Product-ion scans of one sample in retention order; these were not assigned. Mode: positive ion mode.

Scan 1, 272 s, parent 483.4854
Mass,I(rel)
465.4374,1.000
447.5145,0.217
464.7498,0.162
217.2760,0.118
203.1584,0.102
273.3177,0.079
463.4734,0.078
401.4859,0.075
205.2176,0.073
259.2924,0.070
327.3462,0.052
173.1524,0.051
223.2285,0.047
257.2729,0.046
231.2770,0.045
481.5253,0.044
315.3722,0.043
369.3828,0.041

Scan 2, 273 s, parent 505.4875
Mass,I(rel)
487.3559,1.000
281.1572,0.869
486.3695,0.731
447.2187,0.464
488.4542,0.364
489.4297,0.335
298.8473,0.334
503.5504,0.318
282.1051,0.254
485.5530,0.183
283.2007,0.161
415.1693,0.115
417.0494,0.111
221.2220,0.106
448.4627,0.104
300.0900,0.085
445.3902,0.074
341.1203,0.074

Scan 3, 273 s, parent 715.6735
Mass,I(rel)
317.2885,1.000
713.8441,0.827
225.2794,0.667
227.2362,0.647
697.6312,0.582
359.3863,0.564
187.1626,0.496
633.5491,0.491
523.4703,0.376
529.6843,0.351
565.5762,0.290
579.6126,0.274
265.3103,0.271
541.7704,0.264
279.2289,0.261
591.5336,0.256
497.1961,0.237
551.5398,0.230

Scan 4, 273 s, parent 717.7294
Mass,I(rel)
715.6220,1.000
317.3248,0.688
225.1812,0.410
359.2490,0.392
227.2056,0.373
187.2030,0.293
633.6031,0.236
523.3575,0.213
591.5754,0.211
697.7145,0.205
319.3019,0.195
529.6102,0.188
265.2111,0.174
497.4096,0.155
635.6005,0.153
321.2944,0.144
565.5472,0.142
318.2907,0.141

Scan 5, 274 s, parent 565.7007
Mass,I(rel)
310.3332,1.000
547.5773,0.636
299.3426,0.557
548.6556,0.205
563.5679,0.148
328.3947,0.134
545.5524,0.129
311.3195,0.091
549.5392,0.088
546.5411,0.076

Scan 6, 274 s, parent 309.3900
Mass,I(rel)
225.4809,1.000
307.3307,0.703
95.3120,0.592
171.2338,0.421
213.9653,0.318
123.1432,0.313
263.4787,0.206

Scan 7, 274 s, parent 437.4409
Mass,I(rel)
419.4784,1.000
417.4595,0.443
418.4370,0.419
421.3490,0.418
435.4698,0.383
375.2506,0.181
403.3993,0.120
377.4033,0.114
367.7082,0.114
390.9544,0.108
395.4483,0.108
239.2863,0.099
273.2820,0.085
389.2792,0.083
283.1951,0.080
255.2101,0.080
391.7480,0.075
133.1736,0.062

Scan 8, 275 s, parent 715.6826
Mass,I(rel)
317.3282,1.000
713.7110,0.719
225.0707,0.672
633.6060,0.513
359.2920,0.489
227.2791,0.473
697.7202,0.392
529.5986,0.345
591.5851,0.305
497.3948,0.304
265.1329,0.300
541.6272,0.264
523.5904,0.245
319.3414,0.235
395.4095,0.224
579.5185,0.224
659.6747,0.223
455.3415,0.219

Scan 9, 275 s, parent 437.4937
Mass,I(rel)
437.4876,1.000
419.5132,0.898
421.4635,0.394
435.4054,0.286
377.3954,0.163
420.4837,0.146
379.3841,0.124
283.1782,0.113
175.0585,0.109
401.0778,0.105
239.0622,0.087
391.0757,0.084
193.2343,0.082
375.2200,0.076
376.3292,0.071
311.3596,0.067
399.6736,0.063
402.9185,0.062

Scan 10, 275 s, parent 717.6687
Mass,I(rel)
715.6102,1.000
317.2654,0.755
225.1574,0.526
359.2628,0.403
227.1669,0.344
187.2372,0.257
633.6169,0.219
717.6728,0.213
634.7441,0.205
523.4620,0.175
541.6680,0.172
591.5648,0.170
318.3421,0.166
605.5593,0.153
529.6650,0.152
265.3205,0.151
497.4746,0.149
565.5391,0.147

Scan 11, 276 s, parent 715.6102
Mass,I(rel)
653.9589,1.000
651.8318,0.993
679.1595,0.533
605.6606,0.531
443.2659,0.526
633.2829,0.477
649.6196,0.477
174.9969,0.463
198.9972,0.386
389.3990,0.322
407.2210,0.311
393.3951,0.310
463.7175,0.307
513.0224,0.306
431.3220,0.288
197.2240,0.286
619.5356,0.257
427.2338,0.249

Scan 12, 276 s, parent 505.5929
Mass,I(rel)
281.2379,1.000
487.4885,0.780
503.6685,0.597
486.5633,0.520
447.4110,0.472
282.2112,0.450
488.4914,0.329
299.0063,0.318
489.3507,0.291
485.6728,0.264
415.1850,0.234
283.2773,0.222
299.9895,0.186
171.1476,0.141
300.9440,0.111
416.3037,0.107
427.3415,0.104
471.3978,0.089

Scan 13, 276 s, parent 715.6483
Mass,I(rel)
317.2430,1.000
359.3364,0.840
713.7673,0.804
225.1673,0.626
715.6527,0.465
227.2504,0.463
633.5428,0.437
187.1503,0.393
529.5739,0.316
697.6149,0.291
265.1771,0.288
523.4698,0.281
565.4833,0.270
591.4901,0.267
605.6394,0.266
279.2889,0.252
321.1976,0.242
319.2339,0.241

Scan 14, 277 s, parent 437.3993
Mass,I(rel)
419.4161,1.000
418.2933,0.544
435.4581,0.478
377.3794,0.342
421.3257,0.329
420.3719,0.302
375.3303,0.180
233.0967,0.115
239.1403,0.114
378.7047,0.113
389.3828,0.109
283.2033,0.092
391.3930,0.092
151.1304,0.085
297.3249,0.083
253.3036,0.079
179.1601,0.075
309.2631,0.065

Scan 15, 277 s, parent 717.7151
Mass,I(rel)
715.6282,1.000
317.3071,0.705
359.2054,0.562
225.2102,0.424
227.1362,0.301
187.0954,0.229
633.6660,0.214
565.4872,0.166
265.2967,0.161
697.7487,0.159
318.3635,0.153
635.5557,0.143
497.4039,0.141
529.5324,0.140
523.3633,0.131
592.7043,0.130
591.4651,0.128
321.2759,0.125

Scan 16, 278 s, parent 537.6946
Mass,I(rel)
281.3340,1.000
282.3109,0.340
519.5757,0.131
535.5121,0.054
309.3473,0.046
520.6131,0.043
517.5494,0.042

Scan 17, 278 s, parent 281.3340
Mass,I(rel)
254.1132,1.000
105.0659,0.496
139.0115,0.409

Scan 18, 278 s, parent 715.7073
Mass,I(rel)
317.2277,1.000
713.6772,0.895
359.3608,0.535
225.1057,0.491
633.4846,0.426
227.1315,0.342
697.6957,0.323
523.4536,0.308
187.1232,0.287
565.5673,0.278
591.5667,0.276
579.5147,0.262
319.2514,0.253
497.5486,0.251
318.2989,0.249
265.1083,0.234
279.2379,0.233
659.5541,0.232

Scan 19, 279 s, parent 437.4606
Mass,I(rel)
435.4173,1.000
417.4840,0.869
418.7873,0.832
421.3919,0.745
375.4119,0.367
381.2160,0.228
151.1112,0.187
389.4247,0.183
369.4195,0.172
109.1228,0.140
391.4164,0.129
409.7058,0.121
311.3778,0.118
363.4426,0.103
270.2105,0.103
339.3989,0.101
399.4367,0.095
279.3079,0.095

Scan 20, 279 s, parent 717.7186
Mass,I(rel)
715.6888,1.000
317.2047,0.690
359.3168,0.497
225.1749,0.361
227.1337,0.265
187.0921,0.227
591.5753,0.194
633.5352,0.189
455.3382,0.178
318.2400,0.170
565.4886,0.166
697.6102,0.149
529.5871,0.145
579.5244,0.131
265.2070,0.128
497.5318,0.127
635.6382,0.127
699.6077,0.127

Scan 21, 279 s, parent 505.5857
Mass,I(rel)
281.1725,1.000
503.5269,0.483
487.5313,0.462
298.8387,0.387
282.1409,0.340
485.7247,0.248
489.2649,0.235
283.2210,0.184
299.8913,0.175
488.4587,0.152
415.0931,0.145
447.4406,0.144
301.0374,0.124
221.1932,0.089
437.4915,0.080
469.4519,0.073
379.3778,0.054
416.2656,0.047

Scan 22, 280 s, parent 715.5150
Mass,I(rel)
317.3048,1.000
713.7469,0.797
359.3486,0.758
633.6418,0.448
227.2708,0.374
591.5013,0.330
187.2130,0.304
697.6123,0.300
565.5001,0.290
523.5124,0.272
529.6351,0.249
579.5799,0.245
265.2802,0.237
319.3217,0.237
541.5699,0.224
659.6563,0.221
271.2946,0.215
497.5002,0.214

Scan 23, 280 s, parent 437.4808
Mass,I(rel)
419.5068,1.000
435.4312,0.746
417.3961,0.384
421.2749,0.272
377.4247,0.258
375.2957,0.197
389.4034,0.165
353.3649,0.153
401.2993,0.151
297.2257,0.108
239.0550,0.098
229.2287,0.091
379.3044,0.075
343.2756,0.074
294.9019,0.069
355.2604,0.067
223.2092,0.062
173.0747,0.058

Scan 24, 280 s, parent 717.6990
Mass,I(rel)
715.6459,1.000
317.3007,0.686
359.2245,0.481
225.1896,0.413
227.1823,0.308
187.2210,0.258
633.6647,0.225
565.5469,0.198
523.5122,0.176
541.5678,0.165
579.5067,0.163
635.6689,0.162
605.6484,0.158
319.2779,0.156
279.2240,0.147
360.3440,0.146
634.6926,0.143
497.5340,0.142

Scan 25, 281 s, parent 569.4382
Mass,I(rel)
323.3214,1.000
309.3401,0.854
551.4966,0.848
337.3336,0.508
401.3608,0.450
549.5629,0.398
295.2976,0.370
552.4244,0.362
550.8271,0.322
257.2550,0.301
387.2989,0.299
185.2154,0.273
145.1388,0.237
255.3108,0.236
415.4064,0.213
241.2735,0.198
243.2669,0.193
229.2385,0.177

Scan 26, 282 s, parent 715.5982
Mass,I(rel)
317.2643,1.000
359.3455,0.777
713.7261,0.597
225.2123,0.554
227.2006,0.392
697.5031,0.348
633.6642,0.340
187.1963,0.320
565.4498,0.295
529.6596,0.285
591.4645,0.252
395.3265,0.241
523.5168,0.240
319.3424,0.230
579.5015,0.227
541.6666,0.226
455.4785,0.222
551.4925,0.221

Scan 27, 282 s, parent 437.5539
Mass,I(rel)
435.5313,1.000
419.4007,0.949
417.4823,0.550
420.5112,0.440
377.3876,0.316
421.4740,0.260
375.3001,0.210
402.3122,0.132
335.6957,0.119
343.4261,0.115
344.6762,0.106
327.2670,0.104
399.4633,0.099
349.6563,0.099
239.2688,0.091
241.2630,0.084
111.0973,0.081
325.2665,0.076

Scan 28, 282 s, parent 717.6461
Mass,I(rel)
715.6888,1.000
317.3013,0.640
359.2071,0.587
225.1994,0.403
227.1591,0.366
187.1200,0.308
591.5827,0.253
633.5499,0.228
318.3272,0.225
523.3755,0.210
565.5462,0.207
529.6561,0.189
541.6026,0.187
697.7787,0.186
319.3460,0.174
497.4684,0.158
579.5952,0.158
455.4397,0.157

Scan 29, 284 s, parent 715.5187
Mass,I(rel)
317.3644,1.000
359.3003,0.626
713.6428,0.623
225.2677,0.555
227.2403,0.528
529.5153,0.391
591.5972,0.382
187.1701,0.374
541.5701,0.321
633.7449,0.308
697.6888,0.301
565.5363,0.281
523.4776,0.261
551.5853,0.238
605.4770,0.228
659.5127,0.228
279.1667,0.225
441.3954,0.206

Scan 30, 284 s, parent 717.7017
Mass,I(rel)
715.6208,1.000
317.1948,0.547
359.3024,0.432
227.2629,0.384
225.0876,0.338
187.1497,0.299
633.6396,0.232
529.5906,0.201
591.5515,0.191
541.5498,0.171
697.6800,0.166
579.4865,0.156
634.6345,0.154
523.4503,0.153
699.6885,0.152
605.4692,0.149
279.2411,0.142
565.5627,0.142

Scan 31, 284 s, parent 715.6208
Mass,I(rel)
659.5285,1.000
541.7971,0.828
529.5570,0.693
551.6577,0.560
187.1355,0.460
473.7207,0.454
653.8645,0.367
635.4756,0.333
633.8056,0.328
211.0661,0.279
605.6274,0.261
535.4232,0.258
351.3701,0.255
687.6087,0.255
697.5698,0.251
401.4705,0.238
215.1733,0.229
217.1897,0.216

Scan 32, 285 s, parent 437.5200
Mass,I(rel)
419.3845,1.000
435.4510,0.651
420.4162,0.404
421.4169,0.295
417.4487,0.279
377.4041,0.223
418.4276,0.182
375.4578,0.128
391.4440,0.116
239.2417,0.090
378.4290,0.081
369.3178,0.080
343.2901,0.074
416.4858,0.072
379.3974,0.069
381.3237,0.064
321.1845,0.059
261.8299,0.057

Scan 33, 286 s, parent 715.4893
Mass,I(rel)
317.2840,1.000
227.2778,0.756
225.1750,0.713
713.7144,0.646
359.2668,0.627
633.6750,0.478
697.6511,0.424
187.1540,0.409
529.6173,0.376
541.6263,0.345
591.5739,0.333
368.3973,0.328
565.4877,0.318
523.5702,0.285
579.6397,0.284
551.5471,0.258
659.6225,0.254
619.4270,0.249

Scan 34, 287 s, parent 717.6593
Mass,I(rel)
715.7062,1.000
227.1290,0.405
317.1851,0.403
225.1475,0.401
359.2316,0.334
187.0884,0.289
633.4873,0.255
591.6161,0.209
529.5413,0.173
523.5126,0.164
497.5408,0.142
699.6091,0.138
541.5509,0.136
579.6126,0.133
319.2137,0.129
697.7015,0.127
565.4933,0.124
542.5289,0.122

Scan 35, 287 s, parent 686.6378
Mass,I(rel)
626.4551,1.000
591.6307,0.923
573.6106,0.555
608.5743,0.278
555.6360,0.265
633.7050,0.232
531.5164,0.214
669.5828,0.209
545.5233,0.179
563.6298,0.166
549.5752,0.162
651.7465,0.156
609.5991,0.149
667.6541,0.123
668.5637,0.116
523.5457,0.108
229.1729,0.102
684.6245,0.100

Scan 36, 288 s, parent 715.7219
Mass,I(rel)
227.2178,1.000
317.2721,0.979
225.1211,0.820
187.1605,0.682
359.2741,0.567
633.6182,0.520
591.4379,0.508
529.5113,0.503
565.5687,0.434
713.8335,0.426
697.5479,0.385
541.5745,0.357
523.5683,0.349
455.4281,0.323
497.5241,0.291
579.4583,0.283
389.3198,0.282
253.2584,0.274

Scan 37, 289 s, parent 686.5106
Mass,I(rel)
626.4952,1.000
591.5717,0.985
573.6228,0.625
608.5878,0.344
633.6786,0.293
555.6578,0.241
651.4372,0.217
545.5856,0.210
531.5651,0.202
563.6017,0.200
669.5869,0.191
549.5602,0.169
203.2425,0.133
609.6247,0.133
441.4426,0.128
523.5969,0.116
668.6401,0.115
217.2166,0.111

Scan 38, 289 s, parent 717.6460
Mass,I(rel)
715.6562,1.000
227.1424,0.499
225.1968,0.466
187.1427,0.365
317.2518,0.354
359.2954,0.319
591.5501,0.276
529.6083,0.213
633.6445,0.192
565.5696,0.186
523.4124,0.184
605.6017,0.163
541.5998,0.161
698.7635,0.159
497.3452,0.151
697.6984,0.145
255.2289,0.144
699.5707,0.143

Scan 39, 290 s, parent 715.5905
Mass,I(rel)
227.2261,1.000
225.2240,0.812
187.1868,0.726
317.2181,0.722
529.5726,0.591
591.5123,0.531
541.6067,0.498
633.5381,0.463
523.5692,0.452
359.2742,0.448
565.5945,0.447
697.6185,0.433
713.5965,0.423
455.3482,0.387
579.6701,0.341
659.5142,0.284
265.2292,0.272
271.2472,0.270

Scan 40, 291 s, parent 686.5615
Mass,I(rel)
591.5779,1.000
626.3898,0.972
573.5914,0.694
608.5722,0.332
633.5770,0.320
555.6207,0.242
531.6212,0.232
563.7117,0.204
549.6071,0.197
545.5829,0.172
651.6285,0.158
669.6093,0.134
609.6780,0.132
667.5208,0.129
173.1587,0.119
243.2770,0.110
668.4589,0.110
339.3763,0.110

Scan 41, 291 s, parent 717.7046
Mass,I(rel)
715.6693,1.000
227.1802,0.570
225.1903,0.455
187.1656,0.353
317.2689,0.349
529.6443,0.292
591.4682,0.243
541.6420,0.239
523.5027,0.211
359.3690,0.201
633.5109,0.185
565.5616,0.171
579.5378,0.159
697.6401,0.157
699.6353,0.154
698.6476,0.149
605.5352,0.147
592.6233,0.145

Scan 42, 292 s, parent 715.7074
Mass,I(rel)
227.1653,1.000
225.1736,0.955
187.1657,0.718
529.5139,0.629
541.4741,0.593
633.6711,0.585
317.1973,0.547
591.4712,0.530
359.3439,0.503
565.6450,0.440
713.7039,0.347
523.3142,0.346
577.6652,0.342
697.7095,0.330
605.5065,0.317
659.5344,0.311
579.5223,0.305
255.3018,0.302

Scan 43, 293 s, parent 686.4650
Mass,I(rel)
591.5722,1.000
626.4310,0.919
573.5640,0.615
608.4981,0.348
633.6972,0.269
531.5550,0.217
555.6426,0.209
545.6047,0.207
563.5795,0.167
651.6801,0.160
669.5456,0.148
549.6078,0.143
667.6552,0.111
175.2108,0.110
609.6064,0.108
213.2491,0.107
229.2362,0.105
257.3059,0.091

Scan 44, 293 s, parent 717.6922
Mass,I(rel)
715.6830,1.000
227.1626,0.491
225.1820,0.476
187.1555,0.362
317.3096,0.317
529.6166,0.241
591.5236,0.227
541.5460,0.210
565.5322,0.210
359.2783,0.185
523.4195,0.181
633.5710,0.180
634.5898,0.168
699.5685,0.167
697.6923,0.162
605.5901,0.157
455.4291,0.149
265.1755,0.139

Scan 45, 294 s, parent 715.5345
Mass,I(rel)
227.1256,1.000
225.1161,0.826
187.0859,0.603
529.4916,0.603
633.5861,0.576
541.5522,0.558
317.3330,0.536
591.4414,0.509
697.6009,0.469
659.5707,0.391
523.5635,0.361
698.6335,0.318
565.5525,0.316
713.6595,0.313
455.4470,0.306
359.3742,0.276
253.2477,0.274
579.5834,0.265

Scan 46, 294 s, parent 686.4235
Mass,I(rel)
591.5340,1.000
626.3688,0.866
573.5043,0.642
608.5452,0.365
633.6484,0.275
531.5777,0.250
555.5746,0.246
563.6628,0.201
651.5326,0.182
545.5765,0.176
609.7136,0.160
549.6075,0.145
669.5962,0.127
173.1975,0.120
668.5445,0.115
201.1555,0.105
667.5568,0.102
213.2497,0.101

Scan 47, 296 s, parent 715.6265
Mass,I(rel)
227.1229,1.000
225.1482,0.903
187.2096,0.697
529.5747,0.607
541.5677,0.559
591.5024,0.549
633.5831,0.541
317.2338,0.428
565.4949,0.399
697.6556,0.370
523.5038,0.366
659.5790,0.317
646.6314,0.299
265.1255,0.286
455.3919,0.278
579.5701,0.277
255.3196,0.258
713.7416,0.248

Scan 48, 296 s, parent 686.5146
Mass,I(rel)
591.5425,1.000
626.3781,0.773
573.5175,0.611
608.4765,0.341
555.4992,0.276
633.5706,0.238
563.6801,0.216
651.5660,0.196
531.6553,0.196
609.6021,0.170
545.7469,0.144
549.6213,0.134
323.3493,0.110
175.2175,0.102
257.3106,0.100
669.5963,0.100
667.6587,0.100
227.1561,0.099

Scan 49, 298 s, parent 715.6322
Mass,I(rel)
227.2397,1.000
225.1779,0.779
187.1635,0.744
697.6310,0.709
541.6177,0.547
633.6642,0.541
591.5662,0.477
529.6631,0.456
317.3549,0.385
565.5428,0.382
579.6157,0.339
605.5923,0.306
523.5106,0.300
255.2518,0.300
659.5967,0.281
713.5915,0.275
455.3686,0.254
698.6685,0.251

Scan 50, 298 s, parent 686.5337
Mass,I(rel)
591.5806,1.000
626.4103,0.713
573.5892,0.520
608.4801,0.327
633.5863,0.318
563.6285,0.215
531.5936,0.202
545.6823,0.198
555.5782,0.189
549.6342,0.172
651.5512,0.158
609.6308,0.130
669.5369,0.117
215.2438,0.108
201.2492,0.108
177.2017,0.106
467.4901,0.096
668.4324,0.090

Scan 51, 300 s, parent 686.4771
Mass,I(rel)
591.5870,1.000
626.3867,0.734
573.5535,0.615
608.5847,0.344
633.6297,0.285
545.6506,0.243
555.6044,0.242
563.5745,0.231
531.6190,0.197
549.5900,0.169
651.4891,0.168
609.6280,0.156
669.6743,0.148
201.1261,0.134
668.6054,0.125
271.2974,0.111
255.2121,0.105
161.1780,0.098

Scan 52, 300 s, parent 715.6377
Mass,I(rel)
227.1633,1.000
225.1586,0.893
529.6249,0.716
697.6072,0.616
541.6382,0.610
633.5380,0.527
591.5251,0.517
565.5578,0.481
713.6608,0.398
317.3141,0.374
523.5213,0.328
509.5280,0.308
619.6544,0.295
698.7131,0.278
265.3188,0.271
271.3010,0.269
605.5120,0.265
497.5152,0.257

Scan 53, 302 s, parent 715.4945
Mass,I(rel)
227.1593,1.000
225.2134,0.908
697.7280,0.886
529.5872,0.720
187.1626,0.604
541.5355,0.600
591.5366,0.590
713.5945,0.456
565.5450,0.449
633.5745,0.395
579.6379,0.381
317.3793,0.374
455.3694,0.328
659.5820,0.325
605.5739,0.322
523.4966,0.313
307.2868,0.302
255.1953,0.283

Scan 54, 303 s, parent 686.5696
Mass,I(rel)
591.5392,1.000
626.3704,0.811
573.5303,0.666
608.4611,0.396
633.6725,0.340
531.6204,0.258
563.6297,0.246
555.6440,0.243
545.5900,0.229
651.6452,0.198
549.5925,0.180
609.6166,0.173
667.6476,0.164
669.5681,0.161
213.1891,0.139
175.1787,0.138
668.6280,0.129
241.2031,0.124

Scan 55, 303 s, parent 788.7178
Mass,I(rel)
771.4633,1.000
573.5087,0.493
772.4794,0.449
575.6367,0.378
769.7388,0.279
173.1950,0.269
231.1150,0.227
574.5554,0.226
770.7303,0.193
289.0208,0.179
786.7276,0.146
346.9468,0.141
587.5919,0.131
233.2721,0.126
555.4364,0.098
285.2411,0.074
751.5510,0.062
291.3002,0.062

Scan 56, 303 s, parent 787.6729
Mass,I(rel)
787.6767,1.000
769.5961,0.229
573.5817,0.226
587.6500,0.075
770.7471,0.024
771.3530,0.023
575.4210,0.020
574.7401,0.019
571.6347,0.018
517.4290,0.016
381.4302,0.015
615.8740,0.010
581.5477,0.010

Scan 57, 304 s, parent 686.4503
Mass,I(rel)
591.6260,1.000
626.4252,0.670
573.6064,0.570
608.5103,0.396
633.6979,0.266
531.6036,0.247
555.5616,0.236
563.6315,0.224
545.7220,0.217
609.5403,0.139
651.6628,0.137
668.5683,0.135
203.2574,0.128
669.7139,0.127
217.2454,0.120
359.3502,0.119
213.2343,0.116
667.6118,0.116

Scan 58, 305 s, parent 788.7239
Mass,I(rel)
771.4979,1.000
573.5383,0.723
575.6017,0.462
772.5410,0.432
770.7188,0.301
173.1465,0.282
574.5419,0.272
769.6492,0.213
587.6251,0.136
405.0366,0.111
347.1709,0.101
589.6758,0.095
407.3052,0.086
576.6614,0.084
233.2012,0.080
289.2809,0.071
291.2654,0.069
768.8751,0.068

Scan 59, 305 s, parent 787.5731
Mass,I(rel)
573.5969,1.000
769.4841,0.695
587.6103,0.167
770.6622,0.144
771.6116,0.135
574.5950,0.096
571.5982,0.091
237.1761,0.075
517.5544,0.069
559.6893,0.055
557.7809,0.045
741.8284,0.044

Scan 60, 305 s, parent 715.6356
Mass,I(rel)
697.5628,1.000
227.2166,0.957
225.2099,0.811
529.5472,0.656
633.5450,0.548
187.1821,0.500
591.6422,0.499
713.7585,0.483
565.5936,0.437
698.6052,0.414
541.5822,0.409
317.3311,0.347
605.5558,0.313
523.4689,0.305
537.5569,0.272
265.2284,0.268
699.4504,0.266
619.5904,0.251

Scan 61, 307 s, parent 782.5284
Mass,I(rel)
765.5994,1.000
549.5689,0.880
747.6881,0.497
531.6382,0.483
729.6650,0.408
763.6611,0.306
764.7220,0.221
762.7636,0.204
746.9306,0.163
201.2163,0.152
307.3620,0.135
339.3685,0.124
245.2661,0.110
289.2413,0.108
265.1312,0.106
325.2999,0.100
513.6550,0.099
269.3365,0.094

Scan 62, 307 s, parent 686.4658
Mass,I(rel)
591.5939,1.000
626.4355,0.799
573.5513,0.697
608.4708,0.459
633.5521,0.311
651.6815,0.287
545.6755,0.256
563.5694,0.242
555.4534,0.238
669.4996,0.217
531.5782,0.197
549.6005,0.180
215.1735,0.161
667.4471,0.160
201.1918,0.159
609.5958,0.150
159.2025,0.145
177.2198,0.141

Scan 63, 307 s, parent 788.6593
Mass,I(rel)
573.5992,1.000
771.6088,0.784
575.6059,0.545
769.5072,0.407
574.5811,0.390
770.7321,0.372
772.6582,0.235
587.6340,0.214
173.1656,0.189
231.1375,0.136
589.6457,0.111
588.5847,0.111
289.0677,0.098
576.5914,0.094
347.0715,0.090
751.8539,0.068
237.0760,0.067
233.2083,0.065

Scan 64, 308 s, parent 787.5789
Mass,I(rel)
573.6696,1.000
769.6526,0.663
587.5695,0.216
770.9728,0.131
574.6948,0.094
770.2878,0.080
589.6457,0.061
571.6074,0.060
237.1947,0.048
588.6040,0.044

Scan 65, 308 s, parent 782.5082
Mass,I(rel)
765.5667,1.000
549.5441,0.983
531.6483,0.624
747.6098,0.602
729.6717,0.412
764.8942,0.387
763.6159,0.356
339.3405,0.173
201.1395,0.172
762.6064,0.146
307.2574,0.133
381.3481,0.131
271.3099,0.126
325.3127,0.123
745.7681,0.117
746.6889,0.111
227.0884,0.110
255.2301,0.099

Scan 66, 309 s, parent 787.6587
Mass,I(rel)
787.6539,1.000
573.6064,0.724
574.6375,0.260
769.6683,0.251
771.6622,0.227
770.7960,0.186
587.5739,0.127
785.6385,0.113
768.6647,0.107
575.5602,0.092
552.5778,0.075
751.6542,0.060
534.6424,0.058
551.5806,0.042
750.6329,0.041
588.5875,0.040
571.4914,0.038
231.2864,0.034

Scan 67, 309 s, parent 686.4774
Mass,I(rel)
591.5884,1.000
573.5890,0.755
626.4055,0.746
608.5797,0.423
651.6983,0.314
633.7252,0.270
531.5402,0.256
669.6602,0.255
667.3989,0.228
563.6416,0.218
555.4688,0.217
545.7205,0.215
175.1326,0.214
609.5861,0.204
257.3232,0.164
203.2520,0.154
189.1951,0.150
383.3478,0.134

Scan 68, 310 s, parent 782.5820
Mass,I(rel)
765.6264,1.000
549.5432,0.844
531.5579,0.598
747.5817,0.399
729.5737,0.339
763.6813,0.272
764.8549,0.233
201.2443,0.129
746.8620,0.128
381.4052,0.121
762.7154,0.110
217.2723,0.106
231.2413,0.103
407.4737,0.083
513.4725,0.083
745.6536,0.079
307.3159,0.079
245.2738,0.076

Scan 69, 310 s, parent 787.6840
Mass,I(rel)
573.5760,1.000
574.6374,0.422
771.4536,0.387
769.6693,0.358
587.6476,0.229
575.6600,0.215
785.6782,0.204
770.6387,0.190
552.5363,0.128
768.6497,0.117
751.6993,0.094
588.6447,0.081
750.6923,0.062
571.5125,0.056
732.6204,0.050
551.4410,0.049
733.5643,0.049
534.7000,0.048

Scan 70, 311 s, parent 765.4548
Mass,I(rel)
406.4796,1.000
745.6858,0.558
747.7057,0.457
746.7601,0.439
729.6487,0.302
407.4579,0.238
748.7632,0.212
549.5515,0.202
531.6584,0.120
565.5290,0.113
744.6895,0.113
749.7021,0.104
731.5546,0.097
763.7932,0.095
762.7285,0.087
727.7792,0.077
730.5712,0.077
728.8184,0.076

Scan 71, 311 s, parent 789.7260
Mass,I(rel)
787.7119,1.000
573.6634,0.148
575.5888,0.091
771.5431,0.090
574.6155,0.070
406.4299,0.056
772.5822,0.045
769.6329,0.042

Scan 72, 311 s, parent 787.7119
Mass,I(rel)
573.5463,1.000
769.7262,0.695
587.6849,0.339
574.5939,0.242
770.5928,0.143
575.6647,0.091
771.7512,0.088
588.6150,0.085
517.5797,0.065
237.2183,0.058
463.6635,0.048

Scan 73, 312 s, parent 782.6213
Mass,I(rel)
765.6149,1.000
549.6128,0.973
531.6323,0.603
729.5876,0.436
747.6801,0.355
764.8546,0.268
763.6255,0.174
201.1179,0.138
762.7007,0.124
217.2751,0.124
339.2606,0.118
203.2452,0.105
271.2917,0.095
215.2128,0.093
257.3101,0.092
746.9018,0.087
175.1588,0.084
325.3151,0.082

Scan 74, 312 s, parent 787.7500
Mass,I(rel)
573.6513,1.000
769.6689,0.344
574.5897,0.317
575.6292,0.284
771.5463,0.250
587.5933,0.172
785.6505,0.140
770.5189,0.133
768.8066,0.081
750.7265,0.060
588.6130,0.058
552.5744,0.054
589.5380,0.053
733.6995,0.046
751.6845,0.044
237.1982,0.042

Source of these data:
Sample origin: Halococcoides cellulosivorans
MS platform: LTQ XL
Preparation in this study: Freeze-dried biomass extracted by modified Bligh-Dyer, redissolved in hexane:isopropanol:water, analysed by normal-phase HPLC-ion trap MS (LTQ XL).
Setting: hypersaline lake isolate
Material: archaeal biomass lipid extract
Data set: Lipidome of archaea From Hypersaline Lakes2
Repository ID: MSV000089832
